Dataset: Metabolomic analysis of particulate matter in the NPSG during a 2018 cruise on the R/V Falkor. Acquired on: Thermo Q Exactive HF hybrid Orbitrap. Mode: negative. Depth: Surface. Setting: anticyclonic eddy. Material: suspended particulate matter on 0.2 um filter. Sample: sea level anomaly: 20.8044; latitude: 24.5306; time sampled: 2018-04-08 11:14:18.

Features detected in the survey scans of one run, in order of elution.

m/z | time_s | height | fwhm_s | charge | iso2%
149.994 | 51 | 2.7e5 | 9 | - | -
89.023 | 51 | 1.8e5 | 28 | - | -
74.024 | 51 | 1.8e5 | 28 | - | -
61.004 | 51 | 1.5e5 | 5 | - | -
97.040 | 51 | 1.4e5 | 6 | - | -
345.155 | 51 | 1.1e5 | 7 | - | -
227.372 | 55 | 2.1e5 | 12 | - | -
60.869 | 57 | 4.7e5 | 10 | - | -
127.075 | 58 | 9.9e4 | 10 | - | -
105.959 | 59 | 5.0e5 | 145 | - | -
389.871 | 59 | 1.4e5 | 10 | - | -
363.166 | 59 | 1.3e5 | 16 | - | -
243.087 | 59 | 1.2e5 | 8 | - | -
305.124 | 59 | 1.2e5 | 9 | - | -
231.124 | 59 | 7.9e4 | 8 | - | -
373.187 | 60 | 1.5e5 | 12 | - | -
128.967 | 60 | 1.1e5 | 11 | - | -
139.075 | 60 | 9.7e4 | 7 | - | -
60.869 | 60 | 6.5e5 | 4 | - | -
61.027 | 60 | 3.5e5 | 64 | - | -
61.036 | 60 | 2.6e5 | 94 | - | -
471.943 | 60 | 2.5e5 | 5 | - | -
275.150 | 60 | 1.8e5 | 86 | - | -
165.018 | 60 | 1.5e5 | 28 | - | -
182.955 | 60 | 1.4e5 | 22 | - | -
131.035 | 61 | 3.2e5 | 12 | - | -
61.009 | 61 | 1.9e5 | 39 | - | -
60.016 | 61 | 1.3e5 | 9 | - | -
241.072 | 61 | 8.5e4 | 8 | - | -
285.134 | 62 | 1.3e5 | 13 | - | -
319.140 | 62 | 1.1e5 | 16 | - | -
261.098 | 62 | 1.0e5 | 11 | - | -
301.166 | 63 | 1.5e5 | 13 | - | -
61.998 | 63 | 1.5e5 | 9 | - | -
301.129 | 63 | 1.1e5 | 10 | - | -
225.113 | 63 | 8.9e4 | 7 | - | -
136.051 | 64 | 5.2e5 | 5 | - | -
163.062 | 64 | 3.9e5 | 8 | - | -
65.013 | 64 | 3.9e5 | 11 | - | -
186.078 | 64 | 3.5e5 | 5 | - | -
122.035 | 64 | 2.9e5 | 5 | - | -
95.024 | 64 | 2.8e5 | 4 | - | -
110.035 | 64 | 2.5e5 | 11 | - | -
173.082 | 64 | 2.4e5 | 19 | - | -
198.078 | 64 | 2.1e5 | 8 | - | -
227.092 | 64 | 1.8e5 | 51 | - | -
325.184 | 64 | 1.3e5 | 22 | - | -
185.118 | 64 | 1.0e5 | 26 | - | -
114.935 | 65 | 5.3e5 | 5 | - | -
277.166 | 65 | 1.6e5 | 8 | - | -
260.122 | 65 | 1.1e5 | 8 | - | -
286.922 | 66 | 1.4e5 | 8 | - | -
356.885 | 66 | 1.4e5 | 17 | - | -
181.958 | 66 | 1.4e5 | 20 | - | -
329.161 | 67 | 1.3e5 | 24 | - | -
217.071 | 67 | 1.2e5 | 19 | - | -
125.899 | 67 | 1.0e5 | 9 | - | -
227.367 | 68 | 2.2e5 | 12 | - | -
299.114 | 68 | 9.8e4 | 11 | - | -
158.007 | 69 | 1.1e5 | 5 | - | -
111.044 | 69 | 1.1e5 | 7 | - | -
71.013 | 70 | 1.6e5 | 8 | - | -
60.869 | 71 | 6.2e5 | 5 | - | -
60.957 | 71 | 3.0e5 | 24 | - | -
65.997 | 71 | 2.9e5 | 8 | - | -
74.024 | 71 | 1.6e5 | 14 | - | -
305.124 | 71 | 1.4e5 | 35 | - | -
119.034 | 71 | 1.2e5 | 37 | - | -
130.040 | 71 | 3.0e5 | 43 | - | -
133.051 | 71 | 1.9e5 | 6 | - | -
61.002 | 73 | 5.0e5 | 10 | - | -
163.062 | 73 | 2.2e5 | 17 | - | -
93.008 | 73 | 1.9e5 | 8 | - | -
147.066 | 73 | 1.8e5 | 15 | - | -
96.984 | 73 | 1.2e5 | 8 | - | -
60.975 | 74 | 1.4e5 | 6 | - | -
243.087 | 74 | 1.3e5 | 4 | - | -
91.029 | 75 | 6.2e5 | 14 | - | -
111.055 | 75 | 2.5e5 | 13 | - | -
99.019 | 75 | 2.3e5 | 24 | - | -
110.035 | 75 | 2.3e5 | 18 | - | -
122.035 | 75 | 2.0e5 | 11 | - | -
95.024 | 75 | 1.7e5 | 13 | - | -
137.035 | 75 | 1.2e5 | 6 | - | -
198.078 | 75 | 8.5e4 | 8 | - | -
60.869 | 76 | 6.3e5 | 6 | - | -
157.015 | 76 | 1.8e5 | 37 | - | -
82.029 | 77 | 5.8e5 | 6 | - | -
124.051 | 77 | 2.8e5 | 11 | - | -
186.078 | 77 | 1.9e5 | 15 | - | -
205.159 | 77 | 1.1e5 | 6 | - | -
299.150 | 78 | 1.5e5 | 11 | - | -
123.044 | 78 | 1.1e5 | 7 | - | -
114.935 | 79 | 5.9e5 | 25 | - | -
227.364 | 79 | 2.0e5 | 15 | - | -
101.034 | 79 | 1.8e5 | 60 | - | -
373.187 | 79 | 1.2e5 | 25 | - | -
125.899 | 79 | 9.1e4 | 14 | - | -
257.939 | 80 | 2.3e5 | 19 | - | -
187.061 | 81 | 2.2e5 | 13 | - | -
560.876 | 81 | 2.2e5 | 48 | - | -
60.016 | 81 | 1.4e5 | 15 | - | -
311.169 | 83 | 1.8e5 | 51 | - | -
142.962 | 83 | 1.3e5 | 5 | - | -
95.979 | 83 | 4.6e5 | 178 | - | -
111.044 | 83 | 1.6e5 | 35 | - | -
60.869 | 84 | 5.3e5 | 8 | - | -
111.019 | 84 | 1.4e5 | 18 | - | -
285.135 | 85 | 1.3e5 | 16 | - | -
71.013 | 85 | 1.2e5 | 4 | - | -
154.946 | 85 | 9.6e4 | 7 | - | -
244.906 | 86 | 1.1e5 | 9 | - | -
405.213 | 86 | 1.1e5 | 6 | - | -
352.894 | 86 | 9.6e4 | 5 | - | -
167.071 | 86 | 9.3e4 | 8 | - | -
60.869 | 87 | 6.0e5 | 7 | - | -
61.017 | 87 | 4.1e5 | 5 | - | -
60.957 | 87 | 2.7e5 | 20 | - | -
215.165 | 87 | 1.3e5 | 17 | - | -
60.979 | 87 | 1.3e5 | 7 | - | -
61.009 | 88 | 1.7e5 | 17 | - | -
363.167 | 88 | 1.3e5 | 14 | - | -
117.928 | 88 | 9.2e4 | 8 | - | -
61.017 | 89 | 6.0e5 | 4 | - | -
356.885 | 89 | 1.9e5 | 8 | - | -
165.018 | 89 | 1.7e5 | 33 | - | -
331.140 | 89 | 1.4e5 | 29 | - | -
418.866 | 89 | 1.4e5 | 48 | - | -
235.082 | 89 | 1.1e5 | 12 | - | -
141.965 | 90 | 1.2e5 | 7 | - | -
117.018 | 92 | 1.5e5 | 18 | - | -
352.895 | 93 | 1.3e5 | 5 | - | -
120.056 | 94 | 4.9e5 | 10 | - | -
293.176 | 94 | 4.2e5 | 13 | - | -
131.035 | 94 | 4.1e5 | 7 | - | -
118.040 | 94 | 3.6e5 | 13 | - | -
134.035 | 94 | 3.5e5 | 9 | - | -
150.066 | 94 | 3.4e5 | 14 | - | -
133.051 | 94 | 2.7e5 | 8 | - | -
148.051 | 94 | 2.7e5 | 14 | - | -
146.071 | 94 | 1.9e5 | 5 | - | -
93.008 | 94 | 1.7e5 | 7 | - | -
162.066 | 94 | 1.5e5 | 11 | - | -
217.071 | 94 | 1.4e5 | 20 | - | -
241.144 | 94 | 1.3e5 | 19 | - | -
227.092 | 94 | 1.3e5 | 12 | - | -
612.797 | 94 | 9.6e4 | 8 | - | -
359.268 | 95 | 2.6e5 | 13 | - | -
60.869 | 95 | 5.8e5 | 14 | - | -
138.066 | 95 | 1.6e5 | 18 | - | -
166.050 | 95 | 1.1e5 | 12 | - | -
356.246 | 96 | 2.1e5 | 5 | - | -
125.035 | 96 | 1.4e5 | 5 | - | -
231.123 | 96 | 1.2e5 | 9 | - | -
99.019 | 96 | 1.1e5 | 7 | - | -
185.154 | 97 | 2.7e5 | 22 | - | -
229.144 | 97 | 2.5e5 | 33 | - | -
336.328 | 97 | 1.5e5 | 64 | - | -
355.239 | 97 | 1.5e5 | 11 | - | -
171.138 | 98 | 6.5e5 | 7 | - | -
227.358 | 98 | 2.0e5 | 43 | - | -
354.233 | 98 | 1.5e5 | 6 | - | -
253.145 | 98 | 1.3e5 | 6 | - | -
358.262 | 99 | 3.1e5 | 10 | - | -
375.262 | 99 | 1.9e5 | 13 | - | -
169.086 | 99 | 1.3e5 | 48 | - | -
372.242 | 99 | 1.1e5 | 5 | - | -
172.138 | 100 | 4.4e5 | 6 | - | -
103.039 | 100 | 1.7e5 | 140 | - | -
199.133 | 100 | 1.7e5 | 50 | - | -
185.118 | 100 | 1.6e5 | 42 | - | -
303.903 | 100 | 1.5e5 | 6 | - | -
287.114 | 100 | 1.4e5 | 87 | - | -
301.166 | 100 | 1.4e5 | 32 | - | -
374.257 | 101 | 3.1e5 | 12 | - | -
373.250 | 101 | 2.6e5 | 21 | - | -
357.255 | 101 | 2.1e5 | 11 | - | -
359.172 | 101 | 1.4e5 | 9 | - | -
173.118 | 101 | 1.4e5 | 6 | - | -
123.044 | 101 | 1.3e5 | 15 | - | -
299.114 | 101 | 1.1e5 | 8 | - | -
325.184 | 101 | 1.0e5 | 13 | - | -
60.967 | 102 | 5.8e5 | 18 | - | -
336.889 | 102 | 2.0e5 | 10 | - | -
376.272 | 102 | 1.3e5 | 10 | - | -
269.140 | 102 | 1.0e5 | 6 | - | -
169.050 | 102 | 9.8e4 | 11 | - | -
201.113 | 103 | 3.6e5 | 22 | - | -
88.987 | 103 | 1.9e5 | 36 | - | -
61.009 | 104 | 1.7e5 | 18 | - | -
217.071 | 104 | 1.5e5 | 54 | - | -
181.958 | 105 | 1.1e5 | 19 | - | -
377.279 | 106 | 2.0e5 | 18 | - | -
361.284 | 106 | 1.3e5 | 7 | - | -
182.955 | 106 | 1.1e5 | 12 | - | -
61.027 | 107 | 3.0e5 | 29 | - | -
299.150 | 107 | 1.7e5 | 14 | - | -
183.102 | 107 | 1.1e5 | 19 | - | -
137.034 | 107 | 8.8e4 | 6 | - | -
245.139 | 108 | 1.7e5 | 56 | - | -
158.007 | 108 | 1.3e5 | 11 | - | -
141.965 | 108 | 1.2e5 | 15 | - | -
125.034 | 108 | 1.1e5 | 7 | - | -
242.176 | 109 | 4.9e5 | 6 | - | -
61.002 | 109 | 4.4e5 | 29 | - | -
100.039 | 109 | 1.5e5 | 32 | - | -
108.019 | 109 | 1.2e5 | 10 | - | -
357.192 | 109 | 9.7e4 | 10 | - | -
166.054 | 110 | 6.2e5 | 443 | - | -
373.187 | 110 | 1.4e5 | 18 | - | -
367.882 | 110 | 1.4e5 | 9 | - | -
311.169 | 110 | 1.2e5 | 12 | - | -
68.013 | 111 | 4.6e5 | 10 | - | -
227.129 | 111 | 1.9e5 | 22 | - | -
60.979 | 111 | 1.8e5 | 28 | - | -
97.040 | 111 | 1.7e5 | 10 | - | -
301.129 | 111 | 1.6e5 | 30 | - | -
121.040 | 111 | 1.2e5 | 7 | - | -
129.091 | 112 | 4.8e5 | 9 | - | -
171.102 | 112 | 4.2e5 | 28 | - | -
257.140 | 113 | 1.8e5 | 38 | - | -
141.091 | 113 | 1.2e5 | 6 | - | -
165.018 | 114 | 2.0e5 | 45 | - | -
225.113 | 114 | 1.3e5 | 29 | - | -
213.113 | 114 | 9.3e4 | 5 | - | -
207.012 | 115 | 5.2e5 | 6 | - | -
383.096 | 115 | 2.6e5 | 7 | - | -
257.939 | 115 | 1.7e5 | 7 | - | -
150.055 | 115 | 1.6e5 | 29 | - | -
231.124 | 116 | 1.7e5 | 18 | - | -
145.086 | 116 | 1.5e5 | 23 | - | -
180.839 | 116 | 1.2e5 | 7 | - | -
215.165 | 117 | 1.7e5 | 43 | - | -
158.911 | 117 | 1.6e5 | 6 | - | -
160.911 | 117 | 1.5e5 | 4 | - | -
60.976 | 117 | 1.1e5 | 8 | - | -
189.113 | 117 | 1.0e5 | 20 | - | -
176.843 | 118 | 2.6e5 | 8 | - | -
471.943 | 118 | 1.7e5 | 11 | - | -
277.166 | 118 | 1.5e5 | 17 | - | -
128.967 | 118 | 1.4e5 | 11 | - | -
293.125 | 118 | 1.2e5 | 8 | - | -
299.150 | 119 | 2.1e5 | 20 | - | -
187.133 | 119 | 1.2e5 | 7 | - | -
319.140 | 119 | 1.2e5 | 19 | - | -
153.091 | 120 | 1.6e5 | 12 | - | -
331.140 | 120 | 1.4e5 | 38 | - | -
442.853 | 120 | 1.0e5 | 7 | - | -
159.102 | 120 | 9.9e4 | 7 | - | -
185.081 | 120 | 4.9e5 | 21 | - | -
150.066 | 120 | 2.5e5 | 5 | - | -
112.984 | 120 | 1.5e5 | 16 | - | -
167.071 | 120 | 9.9e4 | 22 | - | -
87.008 | 121 | 5.7e5 | 194 | - | -
60.974 | 121 | 1.6e5 | 35 | - | -
355.240 | 121 | 1.2e5 | 4 | - | -
271.192 | 121 | 9.6e4 | 4 | - | -
243.124 | 122 | 5.3e5 | 32 | - | -
219.124 | 122 | 4.3e5 | 6 | - | -
291.145 | 122 | 3.9e5 | 16 | - | -
335.171 | 122 | 3.9e5 | 6 | - | -
157.086 | 122 | 3.7e5 | 5 | - | -
303.145 | 122 | 2.1e5 | 52 | - | -
124.998 | 122 | 1.5e5 | 121 | - | -
163.076 | 122 | 1.3e5 | 10 | - | -
285.135 | 122 | 1.3e5 | 18 | - | -
392.267 | 122 | 1.2e5 | 11 | - | -
237.124 | 123 | 4.2e5 | 8 | - | -
187.097 | 123 | 3.8e5 | 70 | - | -
61.003 | 123 | 3.6e5 | 7 | - | -
275.114 | 123 | 3.1e5 | 19 | - | -
261.135 | 123 | 2.6e5 | 7 | - | -
243.087 | 123 | 2.4e5 | 17 | - | -
180.033 | 123 | 2.2e5 | 6 | - | -
315.145 | 123 | 2.2e5 | 40 | - | -
169.086 | 123 | 1.9e5 | 36 | - | -
61.007 | 123 | 1.8e5 | 30 | - | -
227.092 | 123 | 1.7e5 | 22 | - | -
363.166 | 123 | 1.6e5 | 37 | - | -
405.213 | 123 | 1.5e5 | 11 | - | -
245.103 | 124 | 5.0e5 | 8 | - | -
143.070 | 124 | 4.2e5 | 112 | - | -
201.076 | 124 | 3.9e5 | 8 | - | -
273.098 | 124 | 2.5e5 | 26 | - | -
125.035 | 124 | 2.0e5 | 11 | - | -
138.066 | 124 | 2.0e5 | 10 | - | -
247.119 | 124 | 1.8e5 | 18 | - | -
114.019 | 124 | 1.8e5 | 25 | - | -
131.070 | 124 | 1.7e5 | 21 | - | -
139.075 | 124 | 1.5e5 | 12 | - | -
260.122 | 124 | 1.4e5 | 9 | - | -
124.051 | 124 | 1.4e5 | 25 | - | -
122.035 | 124 | 1.1e5 | 16 | - | -
93.008 | 124 | 1.1e5 | 9 | - | -
299.114 | 124 | 1.0e5 | 13 | - | -
181.958 | 124 | 9.0e4 | 5 | - | -
199.061 | 124 | 8.6e4 | 9 | - | -
217.108 | 125 | 3.9e5 | 14 | - | -
156.942 | 125 | 2.8e5 | 41 | - | -
136.076 | 125 | 2.5e5 | 20 | - | -
235.082 | 125 | 1.9e5 | 11 | - | -
127.075 | 125 | 1.6e5 | 30 | - | -
60.016 | 125 | 1.6e5 | 20 | - | -
122.060 | 125 | 1.5e5 | 18 | - | -
205.108 | 125 | 1.3e5 | 18 | - | -
249.098 | 125 | 1.2e5 | 12 | - | -
203.056 | 125 | 1.0e5 | 6 | - | -
129.055 | 126 | 6.5e5 | 155 | - | -
171.066 | 127 | 2.8e5 | 11 | - | -
167.087 | 127 | 2.3e5 | 6 | - | -
111.019 | 127 | 1.5e5 | 5 | - | -
293.160 | 127 | 1.5e5 | 19 | - | -
166.050 | 127 | 1.3e5 | 60 | - | -
177.076 | 128 | 4.6e5 | 121 | - | -
131.035 | 128 | 3.0e5 | 13 | - | -
121.051 | 128 | 2.7e5 | 14 | - | -
132.983 | 128 | 1.9e5 | 34 | - | -
133.051 | 128 | 1.2e5 | 18 | - | -
172.957 | 129 | 3.8e5 | 33 | - | -
157.015 | 129 | 1.9e5 | 54 | - | -
243.160 | 129 | 1.7e5 | 25 | - | -
562.874 | 129 | 1.1e5 | 16 | - | -
105.045 | 130 | 2.9e5 | 13 | - | -
114.935 | 131 | 4.6e5 | 12 | - | -
191.092 | 131 | 1.6e5 | 41 | - | -
158.007 | 131 | 1.0e5 | 19 | - | -
61.027 | 132 | 3.1e5 | 36 | - | -
263.114 | 132 | 2.6e5 | 20 | - | -
227.353 | 132 | 2.2e5 | 39 | - | -
125.060 | 132 | 1.6e5 | 25 | - | -
134.960 | 132 | 1.5e5 | 14 | - | -
119.034 | 133 | 1.6e5 | 8 | - | -
112.984 | 133 | 1.5e5 | 25 | - | -
107.049 | 133 | 1.1e5 | 10 | - | -
138.019 | 133 | 9.5e4 | 23 | - | -
61.004 | 134 | 1.5e5 | 5 | - | -
227.092 | 134 | 1.2e5 | 7 | - | -
345.155 | 134 | 1.1e5 | 13 | - | -
160.911 | 134 | 1.1e5 | 9 | - | -
169.098 | 134 | 1.1e5 | 12 | - | -
257.140 | 134 | 1.1e5 | 15 | - | -
161.045 | 134 | 9.3e4 | 8 | - | -
101.060 | 135 | 4.9e5 | 36 | - | -
100.039 | 135 | 9.7e4 | 10 | - | -
301.129 | 135 | 9.2e4 | 8 | - | -
60.967 | 136 | 6.0e5 | 5 | - | -
60.979 | 136 | 1.6e5 | 14 | - | -
239.140 | 136 | 1.1e5 | 31 | - | -
61.004 | 138 | 1.8e5 | 10 | - | -
163.076 | 138 | 1.4e5 | 5 | - | -
357.062 | 138 | 1.2e5 | 12 | - | -
92.020 | 138 | 1.1e5 | 14 | - | -
209.045 | 139 | 3.5e5 | 16 | - | -
389.182 | 139 | 1.0e5 | 27 | - | -
449.240 | 139 | 7.8e4 | 10 | - | -
89.023 | 141 | 1.5e5 | 27 | - | -
203.056 | 141 | 9.8e4 | 11 | - | -
117.018 | 142 | 1.2e5 | 10 | - | -
60.869 | 143 | 5.6e5 | 16 | - | -
131.035 | 143 | 2.3e5 | 14 | - | -
122.035 | 143 | 2.0e5 | 5 | - | -
93.000 | 143 | 1.5e5 | 17 | - | -
134.960 | 143 | 1.2e5 | 8 | - | -
61.018 | 144 | 1.6e5 | 10 | - | -
142.962 | 144 | 1.4e5 | 5 | - | -
118.040 | 144 | 3.2e5 | 6 | - | -
134.035 | 144 | 2.5e5 | 7 | - | -
119.034 | 144 | 1.6e5 | 80 | - | -
99.019 | 144 | 1.6e5 | 13 | - | -
287.114 | 144 | 1.5e5 | 28 | - | -
182.955 | 144 | 1.1e5 | 8 | - | -
227.349 | 145 | 2.1e5 | 33 | - | -
147.066 | 145 | 1.2e5 | 16 | - | -
285.135 | 145 | 1.2e5 | 9 | - | -
154.946 | 146 | 1.8e5 | 53 | - | -
99.044 | 147 | 4.0e5 | 77 | - | -
121.028 | 147 | 3.9e5 | 28 | - | -
60.974 | 147 | 1.7e5 | 22 | - | -
247.082 | 147 | 1.7e5 | 24 | - | -
61.017 | 148 | 4.5e5 | 11 | - | -
257.939 | 148 | 1.5e5 | 9 | - | -
303.145 | 148 | 1.4e5 | 13 | - | -
418.866 | 148 | 1.3e5 | 8 | - | -
359.172 | 148 | 1.2e5 | 8 | - | -
215.165 | 148 | 1.1e5 | 11 | - | -
373.187 | 149 | 1.3e5 | 14 | - | -
261.135 | 149 | 9.8e4 | 10 | - | -
61.027 | 151 | 2.9e5 | 28 | - | -
245.139 | 151 | 1.6e5 | 26 | - | -
225.113 | 151 | 1.0e5 | 23 | - | -
96.987 | 151 | 8.7e4 | 9 | - | -
117.055 | 152 | 1.7e5 | 58 | - | -
189.113 | 152 | 1.5e5 | 14 | - | -
283.119 | 152 | 1.1e5 | 9 | - | -
167.071 | 152 | 9.2e4 | 6 | - | -
115.003 | 153 | 1.3e5 | 34 | - | -
311.169 | 153 | 1.3e5 | 40 | - | -
222.915 | 153 | 1.1e5 | 18 | - | -
84.008 | 154 | 2.1e5 | 24 | - | -
139.075 | 154 | 1.1e5 | 9 | - | -
